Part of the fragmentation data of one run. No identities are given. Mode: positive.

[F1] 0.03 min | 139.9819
80.9457 16
98.9560 7
116.9664 100
139.9823 75

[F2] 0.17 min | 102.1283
56.9656 78
58.0659 3
61.0080 2
61.0404 3
70.0133 19
72.0815 1
74.0972 11
79.0185 82
85.0291 2
88.0237 40
97.0292 2
102.1282 100

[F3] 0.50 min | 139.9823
80.9457 16
98.9560 7
116.9664 100
139.9822 78

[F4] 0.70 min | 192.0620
68.9828 3
82.0144 5
86.9932 2
100.0248 5
105.0037 1
110.0090 36
128.0194 100
146.0299 11
151.0353 5

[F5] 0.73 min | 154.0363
70.9804 11
83.0151 2
84.0120 17
85.0153 9
88.9908 15
89.9941 3
101.0256 3
102.0224 34
103.0193 3
103.0257 19
107.0013 13
108.0045 2
112.0066 22
112.9671 2
113.0098 27
120.0328 9
121.0364 5
128.0192 2
130.0170 84
131.0205 100
148.0275 12
149.0312 12

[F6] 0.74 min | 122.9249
56.9655 5
68.9830 3
79.0186 31
82.0145 70
86.9935 3
88.0235 14
94.9301 3
100.0249 100
105.9468 3
118.0350 13
122.9248 25

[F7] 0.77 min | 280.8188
94.9302 6
96.9283 2
112.8961 100
122.9248 10
196.8571 2
204.8704 15
206.8684 9

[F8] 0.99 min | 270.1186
74.0972 5
76.0766 4
88.0069 3
113.0235 4
113.9642 3
115.9644 100
116.0020 4
133.9747 24
156.9650 4
156.9893 26
179.9902 18
184.9695 12
198.0023 4
202.9800 3
205.9593 41
212.0722 3
223.9695 4
228.9580 5
229.0851 4
246.9706 6
270.1176 7

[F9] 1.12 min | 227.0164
72.9379 2
84.0814 12
113.9640 42
121.0262 1
125.0233 1
131.9743 12
147.0054 3
154.9904 1
158.0055 1
164.0049 2
166.0500 7
173.0104 3
185.9492 1
196.0136 1
203.9590 1
209.0057 10
227.0162 100

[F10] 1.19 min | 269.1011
136.0619 100
137.0663 82

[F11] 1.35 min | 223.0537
74.0971 41
150.0550 6
159.0556 1
179.0273 3
180.0352 11
205.0430 10
223.0535 100

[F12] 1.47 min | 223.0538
74.0971 100
150.0550 15
180.0353 1
205.0430 1
223.0535 10

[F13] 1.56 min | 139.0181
56.9656 100
70.0657 1
72.9379 2
79.9494 3
83.0496 1
84.9603 3
95.0494 1
97.0767 5
97.9596 1
97.9918 15
98.0969 5
111.0450 2
111.0921 5
113.9639 7
115.9703 20
116.0021 4
116.9722 4
121.0400 7
122.0685 4
128.9511 2
129.9530 1
131.9748 1

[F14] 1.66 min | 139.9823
56.9656 2
74.0968 1
80.9457 16
98.9560 5
98.9846 10
111.9685 1
116.9664 100
125.0236 2
139.9823 78

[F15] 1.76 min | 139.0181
55.9352 1
56.9656 100
70.0659 1
72.9378 1
79.9494 4
83.0496 1
84.9603 4
97.0765 5
97.9600 1
97.9918 15
98.0970 5
111.0443 1
111.0922 6
113.9640 7
115.9704 25
116.0019 6
116.9724 3
121.0398 10
122.0684 3
128.9511 1
129.9526 3
131.9743 3

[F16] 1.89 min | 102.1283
56.9656 94
58.0659 3
61.0083 1
61.0404 5
70.0132 22
72.0815 2
74.0971 12
79.0185 92
85.0290 5
88.0237 42
102.1282 100

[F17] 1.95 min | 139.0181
56.9430 1
56.9656 100
72.9378 2
79.9493 4
83.0498 1
84.9602 4
93.0702 1
97.0652 2
97.0764 5
97.9919 13
98.0967 4
111.0918 5
113.9641 9
115.9704 31
116.0023 5
116.9722 3
121.0400 10
121.1013 1
122.0685 1
128.9508 1
129.9528 1
131.9745 3

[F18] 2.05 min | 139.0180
56.9656 100
72.9377 2
79.9496 5
84.9603 4
93.0704 2
97.0766 4
97.9602 1
97.9919 13
98.0968 4
111.0920 5
113.9641 7
115.9704 30
116.0018 5
116.9722 3
121.0400 9
128.9508 2
131.9746 3

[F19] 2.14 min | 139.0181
56.9656 100
72.9378 3
79.9495 5
84.9603 3
93.0704 2
97.0765 4
97.9600 1
97.9918 13
98.0972 4
111.0442 1
111.0921 5
113.9641 7
115.9704 30
116.0023 6
116.9723 4
121.0398 8
122.0685 1
131.9743 2

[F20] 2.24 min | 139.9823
56.9656 2
74.0970 2
80.9457 14
98.9561 7
98.9846 6
111.9686 1
116.9664 100
139.9822 75

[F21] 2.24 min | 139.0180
55.9352 2
56.9656 100
72.9377 3
79.0218 1
79.9494 5
83.0497 1
84.9602 3
97.0765 4
97.9599 1
97.9918 13
98.0969 4
111.0921 5
113.9641 8
115.9703 30
116.0020 5
116.9720 3
121.0400 10
129.9535 2
131.9741 3

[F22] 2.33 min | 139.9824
56.9656 2
74.0971 1
80.9457 13
98.9562 6
98.9847 4
116.9664 100
139.9823 78

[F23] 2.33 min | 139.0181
56.9656 100
72.9379 1
79.9495 4
84.9601 3
93.0703 3
97.0763 4
97.9600 2
97.9919 11
98.0970 4
111.0921 6
113.9640 7
115.9704 35
116.0019 5
116.9724 3
121.0399 10
121.1011 1
128.9511 1
129.9525 1
131.9745 3

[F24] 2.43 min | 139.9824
56.9656 2
74.0970 1
80.9457 15
98.9561 6
98.9847 4
116.9664 100
139.9823 80

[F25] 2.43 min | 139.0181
56.9656 100
72.9378 2
79.9494 5
84.9602 4
93.0705 1
97.0764 3
97.9598 1
97.9918 14
98.0971 5
111.0445 1
111.0922 5
113.9640 8
115.9704 31
116.0021 5
116.9723 2
121.0400 9
131.9743 3

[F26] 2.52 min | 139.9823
56.9656 1
74.0970 1
80.9457 14
98.9560 6
98.9847 3
116.9664 100
139.9822 77

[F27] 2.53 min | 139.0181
55.9351 1
56.9430 1
56.9656 100
72.9377 3
79.9496 4
84.9602 4
95.0496 1
97.0764 3
97.9600 1
97.9919 12
98.0970 5
111.0918 3
113.9639 7
115.9703 34
116.0021 3
116.9722 4
121.0398 7
121.1009 1
129.9524 1
131.9746 3

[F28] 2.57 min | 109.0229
56.9656 4
65.9932 2
67.0549 2
70.0132 2
71.9410 2
74.9983 6
77.0017 15
79.0185 10
84.0034 2
86.0070 100
88.0048 10
88.0237 5
88.9529 2
89.0025 7
95.0121 9
97.0101 5
98.0076 4
98.0142 3

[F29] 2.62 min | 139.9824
56.9656 1
74.0971 1
80.9457 14
98.9561 6
98.9847 3
116.9665 100
139.9823 78

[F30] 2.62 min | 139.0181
56.9430 1
56.9656 100
72.9378 3
79.9496 5
83.0496 1
84.9602 4
93.0706 1
97.0765 4
97.9598 1
97.9919 13
98.0968 4
111.0920 4
113.9640 9
115.9704 38
116.0017 5
116.9723 5
121.0400 11
121.0646 1
128.9511 1
131.9743 3

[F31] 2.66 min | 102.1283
56.9656 96
58.0660 2
61.0080 2
61.0404 5
70.0133 25
74.0971 8
79.0185 100
85.0291 4
87.0685 2
88.0238 45
102.1282 80

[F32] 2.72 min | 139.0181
56.9431 1
56.9656 100
72.9378 3
79.9496 6
83.0496 1
84.9602 5
93.0705 1
97.0765 4
97.9601 2
97.9919 12
98.0972 4
111.0444 1
111.0921 5
113.9641 7
114.9713 1
115.9703 32
116.0023 4
116.9722 3
121.0401 9
128.9505 2
129.9525 1
131.9748 4

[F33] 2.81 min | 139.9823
56.9655 1
74.0971 1
80.9457 15
98.9560 6
98.9846 4
116.9664 100
139.9822 79

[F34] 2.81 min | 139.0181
56.9430 1
56.9656 100
72.9377 1
74.9760 1
79.9496 6
84.9602 5
93.0705 1
95.0496 1
97.0653 2
97.0766 3
97.9601 2
97.9918 14
98.0969 4
111.0446 1
111.0918 4
113.9639 9
115.9704 33
116.0021 4
116.9721 3
121.0398 11
131.9746 2

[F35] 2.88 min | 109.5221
72.9377 2
77.9994 16
86.0070 2
87.0046 100
96.0098 7

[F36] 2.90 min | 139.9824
56.9656 2
74.0971 1
80.9457 15
98.9560 6
98.9847 3
116.9664 100
139.9822 77

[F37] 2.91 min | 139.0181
56.9656 100
72.9379 2
79.0219 1
79.9495 5
84.9601 4
93.0457 1
97.0653 1
97.0764 2
97.9598 2
97.9918 15
98.0971 4
111.0444 1
111.0920 3
113.9643 6
115.9704 38
116.0023 3
116.9717 4
121.0398 10
131.9745 2

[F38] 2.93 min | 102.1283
56.9656 100
58.0659 2
61.0081 2
61.0404 3
70.0133 25
72.0814 1
74.0971 6
79.0185 98
85.0290 3
88.0237 46
97.0289 2
102.1282 62

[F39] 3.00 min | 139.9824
56.9655 1
74.0971 1
80.9457 14
98.9561 7
98.9849 3
116.9665 100
139.9823 80

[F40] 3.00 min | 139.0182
56.9656 100
72.9377 3
79.9497 5
84.9603 4
93.0705 1
97.0654 1
97.0765 3
97.9602 1
97.9919 13
98.0968 4
111.0921 4
113.9643 8
114.9717 1
115.9704 35
116.0024 4
116.9723 3
121.0400 9
128.9512 1
129.9525 1
131.9743 1

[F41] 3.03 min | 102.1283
56.9656 100
58.0658 3
61.0404 4
70.0132 24
74.0970 8
79.0185 98
85.0290 4
88.0237 44
102.1282 69

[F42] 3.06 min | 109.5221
72.9377 1
77.9994 17
86.0070 2
87.0046 100
96.0098 7

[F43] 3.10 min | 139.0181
56.9656 100
72.9380 1
79.9495 5
84.9602 4
95.0498 1
97.0765 4
97.9601 3
97.9920 14
98.0970 4
111.0811 1
111.0920 3
113.9640 8
115.9704 42
116.0023 6
116.9721 4
121.0401 9
128.9510 1
129.9532 1
131.9743 3

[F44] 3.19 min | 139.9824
56.9656 1
74.0972 1
80.9457 14
98.9560 6
98.9848 3
116.9664 100
139.9823 77

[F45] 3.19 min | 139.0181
56.9656 100
72.9378 1
79.9495 6
84.9603 3
97.0765 3
97.9601 2
97.9919 16
98.0969 3
111.0446 1
111.0921 4
113.9640 8
115.9704 36
116.0020 4
116.9724 3
121.0399 11
131.9743 2

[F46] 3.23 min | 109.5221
72.9379 1
77.9994 16
86.0070 3
87.0046 100
96.0099 7

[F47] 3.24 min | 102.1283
56.9656 96
58.0660 2
61.0081 2
61.0404 3
70.0133 22
74.0972 7
79.0185 100
85.0291 3
88.0237 43
97.0290 2
102.1282 60

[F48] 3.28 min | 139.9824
56.9656 2
74.0970 1
80.9457 15
98.9560 6
98.9846 3
116.9664 100
139.9823 80

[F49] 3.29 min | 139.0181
56.9656 100
72.9378 3
79.9494 4
84.9603 5
93.0703 1
97.0650 1
97.0765 1
97.9599 2
97.9919 13
98.0969 4
111.0447 1
111.0919 4
113.9642 7
115.9704 40
116.0018 4
116.9720 3
121.0400 9
128.9506 1
131.9743 3

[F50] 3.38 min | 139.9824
56.9655 1
74.0972 1
80.9457 14
98.9561 6
98.9845 2
116.9664 100
134.9769 1
139.9823 79

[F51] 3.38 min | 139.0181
56.9656 100
72.9377 3
79.9495 5
84.9603 3
93.0708 1
97.0765 3
97.9598 2
97.9919 14
98.0969 4
111.0920 3
113.9640 5
115.9704 40
116.0023 4
116.9724 4
121.0401 10
131.9743 3

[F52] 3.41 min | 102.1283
56.9656 100
58.0660 2
61.0081 2
61.0405 3
70.0133 25
72.0815 2
74.0971 7
79.0185 100
85.0290 4
88.0238 46
97.0291 2
102.1282 62

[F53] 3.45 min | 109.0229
56.9656 4
65.9931 1
67.0550 2
70.0133 2
70.9426 2
71.9411 3
74.9983 7
77.0017 14
79.0185 10
84.0035 2
86.0070 100
88.0048 9
88.0238 4
89.0026 6
95.0122 6
97.0101 7
98.0078 4
98.0143 4

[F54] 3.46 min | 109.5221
72.9377 2
77.9994 17
86.0070 2
87.0046 100
90.9482 1
96.0098 7

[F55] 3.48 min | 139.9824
56.9655 1
74.0970 1
80.9457 15
98.9561 6
98.9846 2
116.9665 100
139.9823 77

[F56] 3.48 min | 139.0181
56.9429 1
56.9656 100
72.9379 2
79.0218 1
79.9496 5
83.0497 1
84.9603 5
93.0704 1
97.0654 1
97.0764 1
97.9600 3
97.9919 14
98.0971 3
111.0920 4
113.9640 7
114.9711 1
115.9704 39
116.0022 5
116.9725 4
121.0398 10
121.1016 1
131.9745 1

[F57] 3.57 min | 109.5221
72.9378 1
77.9994 17
86.0070 2
87.0046 100
96.0098 7

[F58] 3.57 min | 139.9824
56.9655 1
74.0969 2
80.9457 14
98.9560 6
98.9848 2
116.9664 100
139.9823 79

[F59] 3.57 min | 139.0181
56.9430 1
56.9656 100
72.9378 1
79.0219 1
79.9495 6
83.0498 1
84.9602 4
97.0652 1
97.0768 2
97.9599 2
97.9919 14
98.0968 3
111.0921 3
113.9642 9
114.9715 1
115.9704 36
116.0022 3
116.9722 4
121.0400 11
131.9744 1

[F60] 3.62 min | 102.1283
56.9656 100
58.0659 2
60.0452 1
61.0081 2
61.0404 5
70.0133 20
74.0971 6
79.0185 97
85.0290 3
87.0684 1
88.0237 45
97.0289 1
102.1282 56

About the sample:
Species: Piper auritum
MS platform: Q Exactive
Sample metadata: material: stem
Study: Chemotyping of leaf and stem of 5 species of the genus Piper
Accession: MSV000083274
